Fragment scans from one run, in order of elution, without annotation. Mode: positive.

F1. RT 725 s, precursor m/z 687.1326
687.1344=10000|685.4355=1996|337.1058=481|135.0025=798

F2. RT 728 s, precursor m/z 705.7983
705.7982=6177|690.4656=341|690.1305=381|481.3080=363|394.2474=356|366.1371=2114|365.1363=10000|365.0791=475|337.1039=1422|135.0018=703

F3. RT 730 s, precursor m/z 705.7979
705.7988=7212|690.7982=447|690.1308=797|452.2947=338|417.2504=377|394.2437=533|366.1410=2017|365.1359=10000|338.1078=361|337.0992=661

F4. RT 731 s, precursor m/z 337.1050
337.1031=10000|135.0033=2020

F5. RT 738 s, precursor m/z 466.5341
466.5362=10000|242.2853=584|135.0034=2202

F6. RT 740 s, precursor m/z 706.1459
706.1428=3955|496.3291=295|380.2431=295|367.1372=301|366.1425=1650|365.1373=10000|337.1035=645|135.0058=722

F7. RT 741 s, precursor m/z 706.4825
706.4810=6782|367.1442=385|366.1404=2279|365.1357=10000|338.1046=269|337.1053=973|135.0038=280

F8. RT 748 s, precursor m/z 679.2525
677.4114=323|367.1443=292|366.1374=2314|365.1360=10000|339.1088=201|338.1092=901|337.1043=4851|135.0022=260

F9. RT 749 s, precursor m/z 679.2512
677.4119=268|367.1388=261|366.1406=2241|365.1363=10000|365.0626=212|338.1082=1053|337.1046=5088|135.0033=316

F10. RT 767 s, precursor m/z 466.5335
466.5336=10000|135.0014=1086

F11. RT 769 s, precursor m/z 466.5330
466.5365=10000|135.0021=1108

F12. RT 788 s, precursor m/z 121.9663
121.9662=10000|90.9774=423|80.9480=496

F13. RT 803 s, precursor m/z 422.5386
413.9839=1664|167.0199=6411|149.0120=10000|131.0022=6675|112.9921=2749|105.0330=1349

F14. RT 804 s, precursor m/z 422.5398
415.9648=1742|413.9798=1720|167.0233=2710|149.0130=10000|131.0026=8428

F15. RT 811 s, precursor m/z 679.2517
623.0301=282|622.0300=1053|405.0171=235|367.1423=363|366.1405=2317|365.1362=10000|365.0667=245|338.1067=1193|337.1042=5063

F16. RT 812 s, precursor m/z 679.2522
622.0289=1026|459.0771=231|367.1454=530|366.1400=2402|365.1357=10000|338.1079=1063|337.1049=5811|337.0566=320

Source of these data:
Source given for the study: food fermentation metagenome
Acquired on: maXis
Preparation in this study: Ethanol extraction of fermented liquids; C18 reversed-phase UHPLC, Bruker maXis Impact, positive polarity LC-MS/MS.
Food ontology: watermelon
Method: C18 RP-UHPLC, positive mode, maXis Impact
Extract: ethanol
Material: Vinegar
Setting: beverage
Study: GFOP - Food - Plate3 fermentedLQ
Repository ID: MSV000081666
